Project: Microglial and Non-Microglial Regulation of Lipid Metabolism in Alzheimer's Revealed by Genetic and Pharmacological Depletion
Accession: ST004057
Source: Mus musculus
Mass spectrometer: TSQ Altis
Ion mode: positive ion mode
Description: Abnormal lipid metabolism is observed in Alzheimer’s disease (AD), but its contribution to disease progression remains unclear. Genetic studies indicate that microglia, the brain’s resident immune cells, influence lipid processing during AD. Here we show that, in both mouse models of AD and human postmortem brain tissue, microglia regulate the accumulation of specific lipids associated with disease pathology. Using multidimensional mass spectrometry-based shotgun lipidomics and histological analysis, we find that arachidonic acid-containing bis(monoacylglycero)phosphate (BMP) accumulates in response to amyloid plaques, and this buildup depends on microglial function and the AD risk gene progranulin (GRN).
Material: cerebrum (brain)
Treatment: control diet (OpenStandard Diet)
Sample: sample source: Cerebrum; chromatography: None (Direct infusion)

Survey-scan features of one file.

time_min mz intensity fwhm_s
5.04 806.6 2.2e6 254
5.04 808.6 1.6e6 3
5.04 834.6 1.2e6 255
5.04 832.6 6.5e5 315
5.04 746.5 4.6e5 333
5.04 778.7 3.6e5 318
5.04 687.4 2.9e5 255
5.04 645.5 2.8e5 358
5.04 603.1 2.8e5 254
5.04 715.6 2.2e5 254
5.04 706.4 2.1e5 322
5.04 719.5 2.0e5 314
5.04 619.4 2.0e5 315
5.04 618.4 1.9e5 315
5.04 684.6 1.8e5 322
5.04 642.6 1.8e5 254
5.04 662.5 1.8e5 316
5.04 649.5 1.7e5 317
5.04 630.5 1.7e5 330
5.04 610.4 1.6e5 332
5.04 860.9 1.3e5 318
5.04 898.0 1.3e5 315
5.04 707.1 1.2e5 253
5.04 644.0 1.2e5 67
5.04 644.5 1.2e5 331
5.04 872.1 1.2e5 316
5.04 882.5 1.1e5 255
5.04 881.7 1.1e5 254
5.04 608.3 1.0e5 72
5.04 943.6 9.5e4 254
5.04 933.9 9.3e4 253
5.04 946.8 8.0e4 254
5.04 939.9 7.8e4 253
5.05 836.6 7.0e5 314
5.05 731.6 4.8e5 314
5.05 842.6 4.4e5 255
5.05 627.4 3.4e5 316
5.05 663.4 2.7e5 315
5.05 685.5 2.6e5 316
5.05 625.4 2.3e5 315
5.05 720.6 2.2e5 316
5.05 702.7 2.1e5 315
5.05 678.6 2.1e5 317
5.05 648.5 2.1e5 316
5.05 611.2 1.9e5 64
5.05 893.5 1.8e5 316
5.05 704.6 1.7e5 316
5.05 899.8 1.5e5 65
5.05 970.1 1.5e5 321
5.05 656.4 1.4e5 319
5.05 637.9 1.3e5 255
5.05 976.7 1.0e5 254
5.05 961.6 7.7e4 254
5.06 760.6 1.1e7 314
5.06 783.6 1.7e6 315
5.06 732.5 1.4e6 315
5.06 786.6 1.3e6 63
5.06 688.5 1.2e6 315
5.06 776.6 7.4e5 315
5.06 748.5 6.2e5 315
5.06 750.6 5.5e5 317
5.06 651.5 3.9e5 315
5.06 728.6 3.6e5 64
5.06 605.5 3.5e5 318
5.06 686.5 3.1e5 315
5.06 641.5 2.4e5 316
5.06 602.5 2.1e5 72
5.06 879.6 2.0e5 63
5.06 630.9 2.0e5 318
5.06 667.4 1.8e5 103
5.06 626.4 1.7e5 317
5.06 655.5 1.4e5 320
5.06 859.6 1.4e5 67
5.06 952.7 1.0e5 316
5.06 634.0 9.7e4 317
5.06 922.3 8.6e4 67
5.06 636.8 7.3e4 315
5.08 671.5 3.1e5 315
5.08 613.4 2.7e5 328
5.08 622.4 2.1e5 317
5.08 607.2 2.0e5 319
5.08 611.6 2.0e5 316
5.08 624.4 2.0e5 317
5.08 657.6 1.9e5 71
5.08 638.3 1.7e5 318
5.08 650.6 1.5e5 72
5.08 609.3 1.5e5 323
5.08 654.3 1.4e5 316
5.08 666.2 1.2e5 71
6.07 710.4 2.0e6 62
6.07 709.5 1.6e6 62
6.07 712.5 1.2e6 62
6.07 866.6 1.1e6 63
6.07 845.8 1.5e5 67
6.07 916.5 1.4e5 316
6.07 891.6 1.3e5 317
6.07 902.2 1.2e5 74
6.07 949.9 1.2e5 318
6.07 716.0 1.1e5 62
6.07 998.8 1.0e5 70
